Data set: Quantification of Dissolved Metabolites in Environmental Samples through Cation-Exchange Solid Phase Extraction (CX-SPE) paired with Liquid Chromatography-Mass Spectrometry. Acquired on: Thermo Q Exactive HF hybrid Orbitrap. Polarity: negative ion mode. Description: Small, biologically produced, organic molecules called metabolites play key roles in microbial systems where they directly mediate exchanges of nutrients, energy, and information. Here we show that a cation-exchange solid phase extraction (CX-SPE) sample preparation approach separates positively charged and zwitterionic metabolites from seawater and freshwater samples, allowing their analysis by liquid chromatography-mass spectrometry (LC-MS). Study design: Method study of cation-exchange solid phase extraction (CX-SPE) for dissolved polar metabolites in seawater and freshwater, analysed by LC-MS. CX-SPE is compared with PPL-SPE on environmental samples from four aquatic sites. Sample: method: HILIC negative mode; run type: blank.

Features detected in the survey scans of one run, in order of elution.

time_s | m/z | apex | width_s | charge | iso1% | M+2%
111 | 212.006 | 6.6e4 | 6 | - | - | -
111 | 242.013 | 5.7e4 | 6 | - | - | -
111 | 300.171 | 5.2e4 | 7 | - | - | -
112 | 107.049 | 2.0e5 | 8 | - | - | -
112 | 185.027 | 1.9e5 | 6 | - | - | -
112 | 104.993 | 8.2e4 | 8 | - | - | -
112 | 100.003 | 6.3e4 | 23 | - | - | -
112 | 99.055 | 6.2e4 | 14 | - | - | -
112 | 210.113 | 6.1e4 | 12 | - | - | -
112 | 206.119 | 5.0e4 | 6 | - | - | -
112 | 250.145 | 4.3e4 | 8 | - | - | -
113 | 189.030 | 2.6e5 | 7 | - | - | -
113 | 181.025 | 1.4e5 | 7 | - | - | -
113 | 212.982 | 1.4e5 | 12 | - | - | -
113 | 207.012 | 1.0e5 | 5 | - | - | -
113 | 205.025 | 7.5e4 | 7 | - | - | -
113 | 170.082 | 5.9e4 | 10 | - | - | -
113 | 125.899 | 4.1e4 | 7 | - | - | -
114 | 185.064 | 2.1e5 | 6 | - | - | -
114 | 182.045 | 1.4e5 | 7 | - | - | -
114 | 228.161 | 1.1e5 | 5 | - | - | -
114 | 170.118 | 6.7e4 | 15 | - | - | -
114 | 169.032 | 5.2e4 | 5 | - | - | -
114 | 126.904 | 5.0e4 | 8 | - | - | -
114 | 191.057 | 4.7e4 | 6 | - | - | -
114 | 124.039 | 4.3e4 | 7 | - | - | -
114 | 243.100 | 4.2e4 | 5 | - | - | -
114 | 146.965 | 4.1e4 | 7 | - | - | -
115 | 68.995 | 1.5e5 | 6 | - | - | -
115 | 197.986 | 1.0e5 | 7 | - | - | -
115 | 165.030 | 9.7e4 | 11 | - | - | -
115 | 271.098 | 6.7e4 | 7 | - | - | -
115 | 144.045 | 4.1e4 | 4 | - | - | -
115 | 286.203 | 4.1e4 | 5 | - | - | -
115 | 239.093 | 4.0e4 | 6 | - | - | -
116 | 191.071 | 1.6e5 | 8 | - | - | -
116 | 154.947 | 1.2e5 | 109 | - | - | -
116 | 215.092 | 8.2e4 | 8 | - | - | -
116 | 211.040 | 6.1e4 | 7 | - | - | -
117 | 243.034 | 2.7e5 | 8 | - | - | -
117 | 179.071 | 8.9e4 | 16 | - | - | -
117 | 277.054 | 8.3e4 | 6 | - | - | -
117 | 111.044 | 6.0e4 | 18 | - | - | -
117 | 142.099 | 5.7e4 | 6 | - | - | -
117 | 237.089 | 5.6e4 | 5 | - | - | -
117 | 221.155 | 4.7e4 | 10 | - | - | -
117 | 205.050 | 4.7e4 | 11 | - | - | -
118 | 122.035 | 2.6e5 | 4 | - | - | -
118 | 221.023 | 2.1e5 | 6 | - | - | -
118 | 143.009 | 6.8e4 | 7 | - | - | -
118 | 120.045 | 5.3e4 | 6 | - | - | -
118 | 146.024 | 1.5e5 | 12 | - | - | -
118 | 155.071 | 1.0e5 | 20 | - | - | -
118 | 164.071 | 7.1e4 | 10 | - | - | -
119 | 193.050 | 2.3e5 | 6 | - | - | -
119 | 388.051 | 1.4e5 | 5 | - | - | -
119 | 61.027 | 1.0e5 | 10 | - | - | -
119 | 92.026 | 6.9e4 | 5 | - | - | -
119 | 225.077 | 6.7e4 | 13 | - | - | -
119 | 212.945 | 5.9e4 | 9 | - | - | -
119 | 88.003 | 5.5e4 | 26 | - | - | -
120 | 457.075 | 3.1e5 | 5 | - | - | -
120 | 149.076 | 2.9e5 | 7 | - | - | -
120 | 214.080 | 2.8e5 | 192 | - | - | -
120 | 421.004 | 2.1e5 | 5 | - | - | -
120 | 260.982 | 1.4e5 | 5 | - | - | -
120 | 306.086 | 1.3e5 | 6 | - | - | -
120 | 130.991 | 1.2e5 | 8 | - | - | -
120 | 97.065 | 8.6e4 | 8 | - | - | -
120 | 61.036 | 7.7e4 | 17 | - | - | -
120 | 212.133 | 7.0e4 | 7 | - | - | -
120 | 164.046 | 5.5e4 | 12 | - | - | -
121 | 165.019 | 1.4e5 | 8 | - | - | -
121 | 238.128 | 8.2e4 | 38 | - | - | -
121 | 157.012 | 8.1e4 | 7 | - | - | -
121 | 101.023 | 8.1e4 | 26 | - | - | -
121 | 296.142 | 8.1e4 | 14 | - | - | -
121 | 824.535 | 8.0e4 | 5 | - | - | -
121 | 306.076 | 6.7e4 | 6 | - | - | -
121 | 281.249 | 6.2e4 | 38 | - | - | -
122 | 129.055 | 2.0e5 | 6 | - | - | -
122 | 141.091 | 1.6e5 | 15 | - | - | -
122 | 199.097 | 1.4e5 | 9 | - | - | -
122 | 227.233 | 9.7e4 | 10 | - | - | -
122 | 199.736 | 9.4e4 | 5 | - | - | -
122 | 297.154 | 9.2e4 | 18 | - | - | -
122 | 189.113 | 8.9e4 | 6 | - | - | -
122 | 473.283 | 8.7e4 | 33 | - | - | -
122 | 198.282 | 8.0e4 | 6 | - | - | -
122 | 283.985 | 7.6e4 | 8 | - | - | -
122 | 196.065 | 6.3e4 | 15 | - | - | -
122 | 113.096 | 5.5e4 | 5 | - | - | -
123 | 187.097 | 2.5e5 | 7 | - | - | -
123 | 108.021 | 1.9e5 | 6 | - | - | -
123 | 224.031 | 1.5e5 | 6 | - | - | -
123 | 173.986 | 1.3e5 | 5 | - | - | -
123 | 372.973 | 1.2e5 | 7 | - | - | -
123 | 167.053 | 1.2e5 | 9 | - | - | -
123 | 339.200 | 1.2e5 | 33 | - | - | -
123 | 150.049 | 9.4e4 | 7 | - | - | -
123 | 169.834 | 7.7e4 | 11 | - | - | -
123 | 148.070 | 6.1e4 | 20 | - | - | -
123 | 153.006 | 6.1e4 | 6 | - | - | -
123 | 265.157 | 4.8e4 | 11 | - | - | -
123 | 91.039 | 4.2e4 | 11 | - | - | -
124 | 112.039 | 9.2e4 | 11 | - | - | -
124 | 108.039 | 6.7e4 | 19 | - | - | -
124 | 167.836 | 4.4e4 | 7 | - | - | -
125 | 215.997 | 2.9e5 | 6 | - | - | -
125 | 239.002 | 2.8e5 | 6 | - | - | -
125 | 229.018 | 2.0e5 | 19 | - | - | -
126 | 172.991 | 1.8e5 | 7 | - | - | -
126 | 204.066 | 1.8e5 | 5 | - | - | -
126 | 171.011 | 1.2e5 | 5 | - | - | -
126 | 304.066 | 1.1e5 | 7 | - | - | -
126 | 160.076 | 9.1e4 | 8 | - | - | -
126 | 212.131 | 6.3e4 | 22 | - | - | -
126 | 169.066 | 5.7e4 | 4 | - | - | -
126 | 150.001 | 5.6e4 | 7 | - | - | -
126 | 76.003 | 5.5e4 | 8 | - | - | -
126 | 204.030 | 5.3e4 | 6 | - | - | -
126 | 145.029 | 5.2e4 | 13 | - | - | -
126 | 135.030 | 5.0e4 | 7 | - | - | -
126 | 121.065 | 3.9e4 | 10 | - | - | -
127 | 133.065 | 1.2e5 | 13 | - | - | -
127 | 224.035 | 1.1e5 | 8 | - | - | -
127 | 214.145 | 9.7e4 | 7 | - | - | -
127 | 182.020 | 7.8e4 | 5 | - | - | -
127 | 193.087 | 7.4e4 | 17 | - | - | -
127 | 160.062 | 6.5e4 | 12 | - | - | -
127 | 152.022 | 5.6e4 | 5 | - | - | -
128 | 228.034 | 8.9e4 | 5 | - | - | -
128 | 165.963 | 7.3e4 | 7 | - | - | -
128 | 61.004 | 7.2e4 | 26 | - | - | -
128 | 151.062 | 6.0e4 | 7 | - | - | -
128 | 130.014 | 5.7e4 | 5 | - | - | -
128 | 122.071 | 5.3e4 | 19 | - | - | -
128 | 233.155 | 5.2e4 | 14 | - | - | -
128 | 151.051 | 5.1e4 | 22 | - | - | -
128 | 98.035 | 4.9e4 | 9 | - | - | -
128 | 224.984 | 4.4e4 | 6 | - | - | -
129 | 168.102 | 1.8e5 | 7 | - | - | -
129 | 396.080 | 1.3e5 | 7 | - | - | -
129 | 392.973 | 1.2e5 | 3 | - | - | -
129 | 271.192 | 1.1e5 | 8 | - | - | -
129 | 358.957 | 8.4e4 | 6 | - | - | -
129 | 218.050 | 6.6e4 | 8 | - | - | -
129 | 269.969 | 5.7e4 | 6 | - | - | -
129 | 161.024 | 5.6e4 | 7 | - | - | -
129 | 84.044 | 5.6e4 | 7 | - | - | -
129 | 336.390 | 5.5e4 | 7 | - | - | -
129 | 184.341 | 5.5e4 | 6 | - | - | -
129 | 117.045 | 5.2e4 | 43 | - | - | -
129 | 328.156 | 5.2e4 | 22 | - | - | -
129 | 107.049 | 4.7e4 | 8 | - | - | -
130 | 196.991 | 7.4e4 | 6 | - | - | -
130 | 336.402 | 7.2e4 | 6 | - | - | -
130 | 137.060 | 6.0e4 | 7 | - | - | -
130 | 139.015 | 4.6e4 | 11 | - | - | -
131 | 172.062 | 1.8e5 | 7 | - | - | -
131 | 120.045 | 1.1e5 | 8 | - | - | -
131 | 210.078 | 1.1e5 | 7 | - | - | -
131 | 136.016 | 1.0e5 | 6 | - | - | -
131 | 158.047 | 9.5e4 | 11 | - | - | -
131 | 134.059 | 8.7e4 | 12 | - | - | -
131 | 188.057 | 8.4e4 | 14 | - | - | -
131 | 94.040 | 7.2e4 | 12 | - | - | -
131 | 241.218 | 7.1e4 | 9 | - | - | -
131 | 92.032 | 7.0e4 | 15 | - | - | -
131 | 182.046 | 6.0e4 | 13 | - | - | -
131 | 150.030 | 5.9e4 | 10 | - | - | -
131 | 141.018 | 5.7e4 | 7 | - | - | -
131 | 228.070 | 5.2e4 | 30 | - | - | -
131 | 378.146 | 5.1e4 | 9 | - | - | -
131 | 147.030 | 4.9e4 | 10 | - | - | -
131 | 179.001 | 4.5e4 | 5 | - | - | -
131 | 288.059 | 4.3e4 | 5 | - | - | -
131 | 135.091 | 2.8e5 | 7 | - | - | -
131 | 144.045 | 1.9e5 | 7 | - | - | -
131 | 229.026 | 1.6e5 | 7 | - | - | -
131 | 198.056 | 1.6e5 | 9 | - | - | -
131 | 100.960 | 1.2e5 | 6 | - | - | -
131 | 211.007 | 9.7e4 | 4 | - | - | -
131 | 151.092 | 7.8e4 | 5 | - | - | -
131 | 126.019 | 4.6e4 | 11 | - | - | -
131 | 61.009 | 4.2e4 | 15 | - | - | -
131 | 117.928 | 4.1e4 | 8 | - | - | -
132 | 169.086 | 2.6e5 | 6 | - | - | -
132 | 159.044 | 2.2e5 | 6 | - | - | -
132 | 221.045 | 1.6e5 | 6 | - | - | -
132 | 110.024 | 1.5e5 | 14 | - | - | -
132 | 207.033 | 8.9e4 | 4 | - | - | -
132 | 237.019 | 8.3e4 | 4 | - | - | -
132 | 221.155 | 5.3e4 | 7 | - | - | -
132 | 239.093 | 4.1e4 | 17 | - | - | -
133 | 126.030 | 9.6e4 | 4 | - | - | -
134 | 243.034 | 2.9e5 | 4 | - | - | -
134 | 149.024 | 2.2e5 | 7 | - | - | -
134 | 192.043 | 2.1e5 | 5 | - | - | -
134 | 185.082 | 2.0e5 | 7 | - | - | -
